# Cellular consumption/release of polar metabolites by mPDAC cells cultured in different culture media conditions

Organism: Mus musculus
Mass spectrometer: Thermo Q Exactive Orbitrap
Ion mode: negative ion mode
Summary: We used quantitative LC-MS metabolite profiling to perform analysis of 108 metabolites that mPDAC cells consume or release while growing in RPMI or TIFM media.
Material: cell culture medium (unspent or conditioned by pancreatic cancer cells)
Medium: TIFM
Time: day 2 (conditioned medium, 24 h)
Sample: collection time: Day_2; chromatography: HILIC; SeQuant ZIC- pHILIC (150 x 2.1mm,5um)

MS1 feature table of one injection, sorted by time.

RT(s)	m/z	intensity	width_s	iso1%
320	243.082	2.6e4	24	-
320	414.879	2.0e4	12	-
321	338.040	1.5e5	26	16
322	84.952	1.3e5	13	-
322	137.992	2.7e4	17	-
322	164.065	2.6e4	11	-
324	153.088	6.7e4	17	-
324	462.177	6.1e4	12	-
325	145.025	7.2e4	23	-
325	227.999	3.9e4	20	-
325	541.226	2.7e4	20	-
325	362.003	2.2e4	18	-
326	147.046	6.2e4	8	-
326	173.103	5.3e4	17	-
326	182.962	3.4e4	11	-
327	348.071	2.4e5	19	16
327	327.047	9.6e4	19	-
327	502.994	4.4e4	22	47
327	326.045	4.2e4	17	-
327	591.111	3.7e4	13	-
327	280.045	3.4e4	16	-
327	637.961	2.8e4	30	-
327	271.320	2.0e4	20	-
328	425.017	1.4e5	20	21
328	481.198	9.2e4	19	33
328	304.081	7.9e4	18	14
328	381.010	5.0e4	23	-
328	509.118	4.6e4	12	-
328	170.033	3.7e4	13	-
328	443.027	3.1e4	20	-
328	472.070	2.4e4	11	-
328	432.166	2.2e4	16	-
328	509.221	2.0e4	23	-
330	133.062	8.8e4	17	-
330	415.070	4.2e4	18	-
330	112.018	3.1e4	16	-
330	637.948	3.0e4	14	-
330	570.262	2.4e4	16	-
330	739.194	2.3e4	7	-
330	287.072	2.3e4	14	-
331	487.136	1.9e5	14	22
331	265.046	1.5e5	19	14
331	361.001	1.4e5	19	-
331	135.069	1.2e5	16	-
331	281.038	1.1e5	16	-
331	494.125	6.8e4	11	-
331	147.046	5.5e4	8	-
331	424.020	4.1e4	19	-
331	583.274	3.7e4	22	-
331	85.013	3.4e4	131	-
331	371.012	3.0e4	12	-
331	103.016	2.4e4	19	-
331	454.153	2.3e4	14	-
331	340.998	2.1e4	31	-
331	334.961	2.0e4	6	-
332	322.991	1.9e5	22	14
332	190.020	1.2e5	17	-
332	166.019	9.4e4	18	-
332	325.047	7.9e4	17	42
332	342.991	7.0e4	16	-
332	555.243	6.6e4	20	30
332	286.070	5.8e4	16	-
332	434.091	4.8e4	14	24
332	200.058	4.4e4	17	-
332	410.091	4.3e4	14	-
332	669.090	4.1e4	14	31
332	110.026	2.5e4	18	-
332	179.086	2.5e4	19	-
332	88.041	2.4e4	24	-
332	104.004	2.4e4	11	-
333	77.015	7.9e4	19	-
333	305.039	7.6e4	17	-
333	569.259	5.9e4	18	-
333	181.052	4.5e4	18	-
333	365.050	4.5e4	20	-
333	438.979	4.3e4	18	23
333	166.995	2.8e4	26	-
333	100.005	2.4e4	18	-
333	137.942	2.3e4	17	-
333	176.897	2.0e4	36	-
333	423.927	2.0e4	6	-
334	265.077	5.6e4	16	-
334	163.063	5.5e4	18	-
334	598.983	3.6e4	20	-
334	446.999	2.7e4	19	-
334	325.993	2.4e4	22	-
334	369.021	2.3e4	19	-
336	475.118	8.4e4	13	18
337	192.034	2.3e4	18	-
337	253.077	2.2e4	16	-
337	137.988	2.1e4	33	-
338	173.047	5.2e4	18	-
339	392.144	1.1e5	14	11
339	231.046	1.1e5	19	-
339	386.124	1.0e5	14	17
339	94.984	3.8e4	20	-
339	184.063	3.2e4	50	-
339	587.147	2.0e4	16	-
340	196.030	9.3e4	17	13
340	135.946	5.2e4	32	-
340	177.094	2.0e4	16	-
342	405.013	5.3e4	12	-
343	350.863	8.4e4	29	27
343	274.883	4.8e4	39	-
343	277.966	4.5e4	16	-
343	94.984	4.2e4	24	-
343	310.905	3.8e4	32	-
343	323.039	3.1e4	11	-
343	185.058	2.5e4	20	-
343	167.059	2.1e4	39	-
344	322.039	2.2e5	13	-
344	170.998	2.0e5	156	-
344	316.019	1.8e5	14	13
344	232.927	1.2e5	36	-
344	208.936	8.0e4	31	-
344	178.019	6.6e4	18	-
344	147.069	5.8e4	13	-
344	74.024	5.5e4	16	-
344	402.119	3.1e4	14	-
344	485.137	2.1e4	25	-
345	192.913	1.2e5	41	-
345	209.117	7.4e4	16	-
345	91.041	6.7e4	19	-
345	198.026	3.8e4	14	-
345	400.017	2.7e4	13	-
345	290.896	2.1e4	27	-
346	173.959	1.2e5	39	-
346	137.026	2.5e4	25	-
346	393.997	2.1e4	12	-
346	233.976	2.0e4	23	-
347	379.104	1.1e5	15	-
347	332.014	8.1e4	17	-
347	181.029	2.4e4	15	-
347	104.004	2.1e4	11	-
347	138.972	2.0e4	51	-
349	131.038	1.2e5	17	-
349	343.075	9.0e4	26	27
349	119.051	7.0e4	14	-
349	135.026	6.9e4	10	-
349	337.030	3.7e4	10	-
349	423.932	3.4e4	11	-
349	210.933	3.3e4	24	-
349	109.059	2.7e4	12	-
349	334.965	2.5e4	7	-
349	373.166	2.4e4	17	-
350	126.021	1.4e5	17	14
350	252.886	7.9e4	32	-
350	158.047	5.8e4	18	-
350	106.051	4.1e4	17	-
351	308.999	1.6e5	18	15
351	76.971	1.5e5	15	-
351	294.058	4.5e4	13	-
351	284.112	3.7e4	12	-
351	207.006	3.3e4	10	-
351	380.909	3.2e4	18	-
351	135.048	2.4e4	10	-
351	278.092	2.4e4	14	-
352	135.038	9.8e4	14	-
352	234.958	7.1e4	18	-
352	250.953	4.7e4	8	-
352	158.018	2.2e4	14	-
352	356.978	2.2e4	14	-
353	135.028	9.8e4	7	-
353	337.018	6.6e4	17	-
353	188.094	5.6e4	29	-
353	451.076	3.6e4	12	-
353	414.879	3.0e4	25	-
355	271.072	1.8e5	14	-
355	412.973	3.2e4	13	-
355	277.934	2.1e4	21	-
356	315.036	1.3e5	15	-
356	197.007	1.0e5	25	-
356	298.071	2.8e4	11	-
356	473.057	2.4e4	12	-
356	228.688	2.4e4	5	-
357	136.029	1.6e5	15	-
357	219.015	6.9e4	19	-
357	80.966	3.9e4	38	-
357	416.945	3.4e4	17	-
357	162.031	2.3e4	13	-
358	174.956	7.2e4	37	-
358	135.017	4.7e4	9	-
358	94.972	2.7e4	7	-
361	154.949	9.2e4	37	-
361	201.059	7.7e4	12	-
361	254.884	7.2e4	31	-
361	242.963	2.6e4	25	-
362	205.073	5.1e4	11	-
362	156.965	4.3e4	6	-
363	347.959	4.3e4	5	-
363	137.987	2.1e4	8	-
364	287.992	2.1e5	14	-
364	269.981	1.5e5	13	-
364	348.956	1.5e5	12	-
364	365.970	1.1e5	13	-
364	290.985	6.8e4	11	-
364	291.002	4.7e4	7	-
365	273.988	1.3e5	13	-
365	166.083	8.3e4	14	-
365	271.977	7.9e4	9	-
